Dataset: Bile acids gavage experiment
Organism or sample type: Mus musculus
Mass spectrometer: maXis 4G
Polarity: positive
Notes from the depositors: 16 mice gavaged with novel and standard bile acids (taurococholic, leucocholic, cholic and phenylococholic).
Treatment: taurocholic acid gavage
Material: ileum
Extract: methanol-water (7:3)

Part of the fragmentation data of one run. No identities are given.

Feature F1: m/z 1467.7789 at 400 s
480.305 (14)
481.309 (12)
494.319 (4)
496.336 (100)
497.340 (38)
518.310 (9)
520.331 (4)
522.352 (14)
523.361 (12)
959.619 (27)
960.609 (14)
961.594 (5)
975.613 (5)
976.677 (5)
991.576 (5)
991.668 (68)
992.672 (35)
993.663 (9)
1014.681 (7)
1017.701 (9)
1018.698 (5)
1037.626 (4)

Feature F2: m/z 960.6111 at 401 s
216.064 (2)
308.292 (2)
339.287 (42)
340.291 (11)
419.252 (5)
462.296 (20)
463.298 (5)
480.306 (100)
481.311 (27)
482.313 (5)

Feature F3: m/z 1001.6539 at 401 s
104.111 (7)
184.074 (58)
185.077 (3)
339.290 (4)
459.244 (5)
478.321 (2)
480.305 (7)
496.336 (49)
497.339 (10)
504.345 (3)
518.319 (47)
519.323 (19)
520.337 (14)
521.341 (4)
522.353 (100)
523.357 (28)
524.273 (2)
524.360 (6)
544.334 (3)

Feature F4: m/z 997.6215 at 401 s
104.111 (15)
105.112 (2)
184.074 (40)
185.078 (3)
339.286 (2)
340.286 (2)
459.248 (5)
460.243 (2)
480.301 (5)
496.338 (35)
497.341 (28)
498.344 (13)
502.286 (2)
504.341 (3)
518.320 (100)
519.322 (23)
520.334 (22)
521.339 (2)
522.296 (2)
522.353 (60)
523.355 (8)
993.672 (5)

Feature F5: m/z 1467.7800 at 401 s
339.277 (3)
480.249 (4)
480.307 (78)
481.309 (12)
482.317 (4)
496.337 (100)
497.340 (24)
498.353 (4)
502.302 (3)
522.356 (15)
523.362 (8)
546.353 (3)
959.606 (61)
960.615 (33)
961.615 (10)
975.625 (4)
976.653 (5)
990.629 (3)
991.661 (16)
992.680 (7)
997.626 (2)
1017.687 (2)

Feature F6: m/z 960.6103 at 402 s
339.287 (31)
340.291 (7)
419.253 (4)
462.295 (18)
463.299 (5)
480.306 (100)
481.309 (27)
482.312 (5)
522.352 (4)

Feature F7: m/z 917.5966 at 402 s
216.063 (3)
266.284 (3)
284.293 (3)
308.293 (3)
339.288 (45)
340.290 (12)
419.253 (5)
420.283 (4)
438.295 (45)
439.298 (11)
440.308 (2)
462.296 (19)
463.299 (5)
480.306 (100)
481.309 (25)
482.312 (3)

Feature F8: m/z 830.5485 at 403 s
86.104 (4)
104.113 (22)
184.082 (4)
284.288 (5)
408.141 (4)
438.296 (7)
439.292 (4)
441.096 (4)
459.242 (25)
460.251 (12)
502.293 (5)
518.318 (100)
519.325 (37)
520.319 (8)
544.337 (3)

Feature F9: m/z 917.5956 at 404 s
104.109 (3)
142.026 (3)
198.052 (3)
216.062 (6)
284.293 (4)
308.295 (3)
339.286 (49)
340.291 (12)
419.256 (7)
420.281 (5)
438.296 (51)
439.300 (14)
440.300 (3)
462.295 (21)
463.297 (5)
480.305 (100)
481.310 (26)
482.312 (4)
482.358 (7)
522.349 (6)
523.350 (2)
544.330 (3)

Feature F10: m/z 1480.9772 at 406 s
522.353 (100)
523.355 (25)
524.354 (6)
1001.679 (3)
1043.708 (14)
1044.701 (11)
1045.713 (3)

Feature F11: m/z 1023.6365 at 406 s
104.111 (13)
184.076 (11)
185.077 (3)
485.256 (5)
486.266 (2)
496.334 (18)
497.340 (18)
498.340 (9)
502.327 (3)
518.316 (3)
519.324 (3)
522.353 (44)
523.356 (23)
524.360 (11)
525.371 (2)
544.334 (100)
545.340 (24)
546.348 (5)
1018.695 (2)
1019.697 (11)
1020.685 (4)

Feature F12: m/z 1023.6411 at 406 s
104.111 (14)
184.072 (8)
480.339 (4)
481.328 (2)
485.261 (7)
496.334 (18)
497.339 (13)
498.342 (8)
502.326 (6)
504.338 (4)
518.315 (4)
522.352 (42)
523.356 (16)
524.359 (9)
525.358 (2)
544.334 (100)
545.337 (24)
546.341 (6)
1018.680 (3)
1019.695 (5)
1020.694 (3)
1023.651 (3)

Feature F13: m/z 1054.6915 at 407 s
104.112 (6)
480.302 (15)
481.312 (5)
496.343 (7)
510.354 (3)
518.323 (5)
522.353 (100)
523.356 (27)
524.362 (9)
530.313 (3)
544.336 (82)
545.335 (26)
546.351 (6)
572.369 (9)
573.378 (3)
618.364 (4)
1039.691 (3)
1043.706 (10)
1044.716 (6)
1045.711 (3)
1052.709 (3)
1054.702 (4)

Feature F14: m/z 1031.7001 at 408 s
104.112 (11)
184.074 (26)
185.080 (4)
339.292 (4)
438.295 (5)
459.247 (2)
485.266 (4)
496.336 (7)
504.343 (5)
510.355 (29)
511.357 (6)
518.321 (5)
522.352 (100)
523.358 (34)
524.300 (3)
524.356 (6)
544.335 (59)
545.341 (20)
546.341 (2)
548.372 (6)
549.374 (2)
1031.708 (7)

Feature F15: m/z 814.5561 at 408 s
104.112 (18)
184.073 (14)
459.246 (28)
460.248 (5)
518.319 (100)
519.320 (17)
520.321 (6)
544.337 (7)
545.334 (3)

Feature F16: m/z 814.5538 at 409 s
104.111 (39)
105.041 (2)
105.115 (3)
184.075 (25)
327.286 (2)
459.250 (34)
460.249 (18)
485.258 (9)
486.258 (3)
518.229 (3)
518.318 (100)
519.323 (24)
520.331 (7)
544.338 (20)
545.344 (4)

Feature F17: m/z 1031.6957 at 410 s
104.111 (17)
184.075 (32)
185.076 (2)
480.310 (4)
480.350 (3)
485.261 (3)
496.331 (7)
510.353 (26)
511.349 (7)
518.305 (2)
522.297 (5)
522.354 (100)
523.355 (32)
524.361 (9)
544.336 (61)
545.334 (18)
546.276 (3)
546.342 (6)
548.373 (15)
549.362 (3)
572.364 (6)
1031.702 (7)

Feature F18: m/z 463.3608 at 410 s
83.091 (3)
84.084 (3)
95.092 (5)
97.104 (4)
98.990 (8)
116.075 (4)
124.021 (3)
149.135 (3)
155.010 (7)
158.096 (6)
175.096 (3)
175.121 (7)
290.279 (3)
292.298 (100)
293.305 (15)
294.312 (3)
310.310 (25)
311.323 (4)
390.275 (8)
446.296 (3)
446.330 (3)
463.358 (8)

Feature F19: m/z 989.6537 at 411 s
104.111 (6)
184.075 (12)
464.310 (3)
496.333 (5)
504.341 (2)
506.319 (2)
507.267 (2)
510.350 (2)
522.354 (100)
523.357 (36)
524.360 (8)
544.334 (6)

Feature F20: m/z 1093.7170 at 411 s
104.111 (19)
184.066 (10)
215.142 (6)
327.291 (8)
464.309 (16)
465.322 (9)
480.302 (18)
496.339 (30)
497.337 (9)
506.325 (7)
508.370 (7)
518.323 (21)
522.353 (100)
523.352 (25)
524.366 (5)
533.303 (6)
544.331 (22)
545.350 (7)
572.363 (38)
573.375 (22)
574.371 (9)
1093.720 (20)

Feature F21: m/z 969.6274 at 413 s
104.111 (16)
184.074 (20)
313.274 (17)
365.305 (20)
464.310 (49)
465.315 (10)
486.299 (14)
488.251 (10)
488.312 (9)
492.346 (7)
496.342 (7)
506.324 (68)
507.268 (28)
507.328 (23)
508.328 (8)
508.376 (35)
509.377 (9)
510.352 (100)
511.360 (19)
522.346 (14)
544.346 (10)
545.335 (8)

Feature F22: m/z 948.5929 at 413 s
104.111 (8)
173.023 (4)
184.074 (5)
198.053 (4)
292.300 (10)
293.299 (4)
310.309 (10)
446.306 (6)
447.298 (5)
464.314 (100)
465.311 (24)
466.324 (7)
468.305 (14)
480.312 (5)
486.298 (23)
487.295 (5)
496.353 (4)
510.352 (16)
522.349 (12)
523.358 (7)
544.336 (10)
545.339 (6)

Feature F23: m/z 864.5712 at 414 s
104.111 (78)
105.114 (5)
184.075 (10)
327.289 (4)
473.265 (5)
482.289 (3)
485.257 (27)
486.267 (5)
510.332 (4)
510.365 (4)
511.275 (27)
512.279 (6)
518.326 (7)
532.340 (13)
533.355 (4)
534.348 (7)
544.333 (94)
545.340 (34)
546.337 (8)
548.365 (5)
570.355 (100)
571.356 (22)

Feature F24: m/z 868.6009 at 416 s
104.110 (33)
105.117 (2)
511.276 (27)
512.277 (7)
513.278 (2)
544.337 (8)
570.351 (100)
571.295 (3)
571.355 (33)
572.358 (7)

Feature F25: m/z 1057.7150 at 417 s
104.113 (27)
105.115 (7)
184.075 (15)
464.311 (7)
496.363 (5)
510.353 (31)
511.287 (13)
511.358 (11)
518.316 (7)
522.371 (7)
530.226 (5)
530.360 (8)
532.333 (9)
544.329 (12)
548.370 (100)
549.370 (40)
550.385 (6)
570.351 (54)
571.353 (24)
572.357 (10)
717.401 (5)
1057.718 (12)

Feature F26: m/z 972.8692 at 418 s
246.155 (33)
313.273 (20)
317.195 (17)
356.191 (18)
431.235 (37)
449.255 (12)
464.311 (43)
465.315 (14)
467.282 (12)
485.289 (12)
488.259 (100)
489.261 (19)
496.338 (29)
507.268 (25)
510.352 (45)
511.352 (28)
522.354 (55)
523.364 (16)
548.369 (22)
559.288 (23)
801.438 (12)
802.424 (12)

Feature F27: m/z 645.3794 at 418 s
106.071 (6)
122.064 (17)
134.061 (5)
140.072 (21)
141.074 (5)
152.069 (11)
170.084 (9)
188.092 (37)
206.102 (13)
220.037 (6)
294.074 (10)
341.302 (100)
342.305 (7)
343.220 (8)
343.306 (6)
344.253 (5)
542.326 (6)
543.329 (9)
560.336 (28)
561.340 (8)
590.347 (4)
591.369 (4)

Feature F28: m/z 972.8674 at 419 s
136.082 (12)
175.120 (18)
246.154 (16)
313.273 (12)
317.193 (12)
356.192 (28)
431.233 (26)
464.314 (22)
488.254 (100)
489.260 (17)
496.345 (14)
510.356 (21)
511.357 (11)
518.316 (16)
522.353 (87)
523.349 (22)
544.333 (16)
548.368 (10)
559.295 (42)
560.297 (11)
672.377 (14)
801.422 (18)

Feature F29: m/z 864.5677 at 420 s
104.112 (87)
185.064 (5)
221.232 (6)
282.273 (6)
381.161 (6)
406.214 (6)
421.222 (6)
451.246 (5)
454.280 (6)
459.240 (23)
460.253 (16)
485.262 (28)
511.273 (21)
512.295 (8)
518.313 (100)
519.321 (28)
520.332 (7)
522.361 (7)
544.333 (56)
545.344 (25)
570.352 (48)
571.363 (11)

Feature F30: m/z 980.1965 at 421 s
246.152 (12)
341.299 (11)
356.159 (8)
356.191 (42)
431.228 (10)
452.315 (10)
482.322 (26)
488.253 (28)
496.338 (100)
497.339 (24)
498.346 (16)
504.311 (21)
510.359 (9)
529.258 (9)
531.277 (9)
532.336 (37)
533.280 (12)
534.276 (12)
536.376 (16)
544.338 (8)
570.354 (10)
571.352 (12)

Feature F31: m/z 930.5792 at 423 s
341.303 (100)
342.306 (24)
482.320 (17)
483.322 (6)

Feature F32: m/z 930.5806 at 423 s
313.269 (3)
341.303 (100)
342.307 (25)
343.307 (4)
482.322 (15)
483.325 (4)

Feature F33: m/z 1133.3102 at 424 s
246.157 (8)
329.202 (4)
341.304 (70)
342.303 (16)
343.317 (4)
353.301 (4)
464.311 (4)
471.249 (6)
472.251 (4)
480.306 (6)
482.322 (100)
483.330 (21)
484.327 (7)
485.344 (3)
490.333 (11)
494.338 (3)
510.348 (4)
522.354 (6)
524.367 (7)
526.296 (4)
536.359 (7)
558.361 (3)

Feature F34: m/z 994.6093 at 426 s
184.074 (4)
341.305 (5)
487.279 (10)
488.277 (3)
524.365 (3)
546.350 (100)
547.355 (26)
548.357 (7)

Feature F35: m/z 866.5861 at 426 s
146.984 (3)
184.076 (4)
341.301 (5)
487.279 (25)
488.281 (7)
546.352 (100)
547.354 (25)
548.360 (4)

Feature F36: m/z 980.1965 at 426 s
184.072 (5)
342.302 (9)
343.308 (5)
356.200 (15)
357.201 (5)
431.241 (4)
471.244 (6)
488.254 (11)
496.340 (16)
524.368 (25)
525.366 (8)
528.317 (5)
533.283 (4)
536.373 (17)
537.376 (4)
545.348 (4)
546.292 (6)
546.353 (100)
547.360 (24)
548.362 (8)
559.307 (6)
560.295 (4)

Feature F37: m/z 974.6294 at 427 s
184.075 (90)
185.078 (7)
341.304 (10)
342.307 (2)
356.191 (3)
431.235 (2)
488.257 (6)
489.253 (2)
506.359 (2)
524.369 (100)
525.372 (30)
526.376 (7)
546.351 (3)
559.296 (4)
672.374 (2)

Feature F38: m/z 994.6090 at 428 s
184.074 (18)
341.307 (9)
342.305 (5)
464.310 (6)
465.304 (3)
482.320 (19)
483.327 (7)
487.279 (6)
488.280 (3)
504.302 (13)
505.312 (3)
510.354 (6)
511.367 (2)
524.371 (15)
525.372 (3)
544.344 (2)
546.292 (5)
546.350 (100)
547.355 (26)
548.294 (6)
548.355 (5)

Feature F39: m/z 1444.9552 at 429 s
464.310 (3)
482.321 (100)
483.323 (23)
484.328 (4)
963.641 (31)
964.642 (15)
965.650 (4)

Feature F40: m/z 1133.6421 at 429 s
341.300 (11)
342.310 (4)
421.268 (2)
464.308 (10)
465.313 (5)
482.321 (100)
483.325 (27)
484.323 (6)
504.304 (2)
524.361 (2)

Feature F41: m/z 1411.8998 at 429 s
341.296 (2)
464.310 (4)
482.322 (100)
483.325 (24)
484.329 (4)
963.638 (14)
964.641 (7)
965.646 (3)

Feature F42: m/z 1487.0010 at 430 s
482.325 (21)
483.325 (11)
522.354 (6)
523.351 (4)
524.368 (100)
525.371 (22)
526.388 (3)
963.634 (17)
964.632 (10)
1005.584 (3)
1005.683 (14)
1006.702 (7)
1007.627 (6)
1007.690 (4)
1008.640 (3)

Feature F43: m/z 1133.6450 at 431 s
341.304 (9)
342.303 (2)
464.310 (10)
465.318 (3)
482.320 (100)
483.324 (28)
484.328 (5)
485.341 (2)

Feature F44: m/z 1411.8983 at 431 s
341.304 (3)
464.312 (5)
482.320 (100)
483.326 (23)
484.325 (4)
963.636 (11)
964.637 (5)

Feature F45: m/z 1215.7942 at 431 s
464.303 (4)
465.316 (2)
482.254 (2)
482.321 (100)
483.328 (20)
484.321 (3)
504.301 (39)
505.299 (15)
508.342 (3)
510.361 (2)
641.317 (2)
732.447 (2)
732.577 (2)
733.464 (2)
734.559 (2)
963.642 (13)
964.647 (6)
965.643 (4)
985.619 (19)
986.623 (8)
987.619 (6)

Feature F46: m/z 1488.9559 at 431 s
482.321 (22)
483.328 (4)
524.369 (100)
525.372 (31)
526.377 (3)
963.639 (22)
964.646 (9)
965.648 (4)
1005.689 (17)
1006.691 (11)
1007.625 (7)
1007.698 (6)
1008.652 (3)

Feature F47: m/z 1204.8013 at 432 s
482.243 (5)
482.320 (100)
483.276 (4)
483.321 (32)
484.319 (4)
504.292 (3)
524.370 (7)
546.342 (7)
963.553 (3)
963.643 (42)
964.638 (16)
965.639 (7)

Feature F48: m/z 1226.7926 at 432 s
482.321 (100)
483.325 (38)
484.334 (7)
504.254 (4)
504.306 (10)
505.310 (7)
524.371 (25)
525.370 (6)
526.307 (5)
526.376 (4)
546.351 (7)
572.369 (4)
963.636 (32)
963.712 (6)
964.636 (15)
965.649 (9)
1007.641 (6)

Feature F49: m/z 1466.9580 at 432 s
482.322 (25)
483.328 (9)
496.335 (4)
504.298 (8)
505.280 (4)
524.266 (3)
524.309 (6)
524.370 (100)
525.370 (15)
526.370 (5)
963.644 (18)
964.634 (7)
965.631 (4)
984.817 (3)
985.605 (9)
986.643 (3)
1005.664 (5)
1005.703 (6)
1006.683 (9)
1007.637 (4)
1047.727 (3)
1444.928 (4)

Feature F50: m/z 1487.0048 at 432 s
482.322 (20)
483.322 (5)
524.368 (100)
525.370 (27)
526.376 (4)
963.638 (5)
1005.684 (4)
1006.690 (3)

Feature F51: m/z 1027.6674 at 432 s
104.111 (7)
487.279 (5)
504.303 (6)
524.370 (14)
525.369 (4)
546.350 (100)
547.353 (30)
548.294 (7)
548.358 (7)
549.294 (2)

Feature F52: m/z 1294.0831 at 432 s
482.323 (16)
483.327 (3)
524.191 (2)
524.293 (5)
524.369 (100)
525.372 (59)
526.374 (8)
527.375 (4)
546.345 (3)
562.315 (2)
1005.682 (4)
1006.700 (4)
1047.737 (8)
1048.729 (8)
1049.694 (2)
1049.734 (4)
1050.767 (3)
1069.698 (4)

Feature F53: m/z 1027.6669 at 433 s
104.111 (4)
184.073 (2)
487.279 (3)
524.371 (17)
525.376 (3)
546.350 (100)
547.353 (27)
548.292 (3)
548.352 (6)
550.401 (2)

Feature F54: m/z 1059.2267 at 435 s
104.111 (6)
506.347 (2)
524.370 (100)
525.373 (30)
526.369 (8)
528.319 (2)
546.350 (58)
547.357 (16)
548.350 (3)
628.460 (2)
1047.734 (49)
1048.731 (26)
1049.743 (11)
1050.754 (4)

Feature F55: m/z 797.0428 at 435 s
104.110 (14)
105.116 (3)
184.074 (10)
487.281 (11)
506.356 (5)
524.369 (97)
525.371 (25)
526.374 (6)
546.351 (100)
547.354 (34)
548.355 (7)

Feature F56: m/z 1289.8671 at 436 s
104.111 (2)
524.369 (100)
525.374 (24)
526.378 (6)
546.366 (3)
1005.696 (5)
1047.740 (14)
1048.729 (7)

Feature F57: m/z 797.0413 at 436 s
104.111 (19)
184.074 (7)
487.277 (14)
488.275 (4)
506.353 (5)
524.368 (98)
525.373 (27)
526.373 (5)
546.266 (2)
546.350 (100)
547.354 (28)
548.359 (5)
627.452 (2)
627.485 (2)

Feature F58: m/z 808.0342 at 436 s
104.112 (36)
105.114 (3)
184.073 (11)
487.271 (8)
506.360 (3)
508.308 (3)
524.305 (6)
524.370 (54)
525.374 (6)
526.308 (3)
526.379 (4)
546.352 (100)
547.350 (29)
548.332 (3)
548.364 (6)
573.352 (3)

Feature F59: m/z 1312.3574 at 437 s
524.368 (100)
525.297 (2)
525.374 (33)
526.302 (4)
526.371 (9)
546.349 (4)
1047.734 (16)
1048.730 (9)
1049.726 (4)
1050.664 (3)
1051.609 (3)
1309.992 (2)

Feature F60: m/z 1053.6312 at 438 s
104.112 (4)
106.053 (3)
184.074 (6)
341.303 (17)
342.306 (3)
421.268 (7)
506.356 (2)
508.300 (9)
509.303 (2)
524.367 (100)
525.371 (53)
526.311 (32)
526.372 (14)
527.314 (9)
527.376 (3)
546.348 (4)
1048.737 (2)
1049.738 (5)
1050.742 (2)

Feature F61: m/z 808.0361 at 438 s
104.110 (19)
117.100 (6)
184.074 (48)
185.075 (11)
482.256 (5)
510.335 (6)
524.375 (49)
525.360 (8)
526.413 (6)
546.249 (6)
546.350 (100)
547.356 (41)
548.295 (7)
548.348 (6)
674.432 (5)

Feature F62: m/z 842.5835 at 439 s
104.112 (34)
105.115 (4)
106.118 (2)
146.978 (2)
181.055 (2)
337.279 (3)
341.303 (6)
487.276 (31)
488.280 (5)
489.298 (2)
524.367 (6)
546.348 (100)
547.357 (23)
548.362 (3)

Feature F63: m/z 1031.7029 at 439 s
104.112 (8)
184.073 (9)
341.301 (11)
367.315 (3)
482.314 (4)
490.328 (6)
504.308 (17)
505.305 (4)
506.355 (3)
508.339 (24)
509.296 (3)
509.343 (5)
510.338 (4)
524.367 (100)
525.371 (32)
526.308 (5)
526.381 (5)
546.351 (32)
547.354 (13)
548.296 (16)
549.303 (6)
550.390 (13)
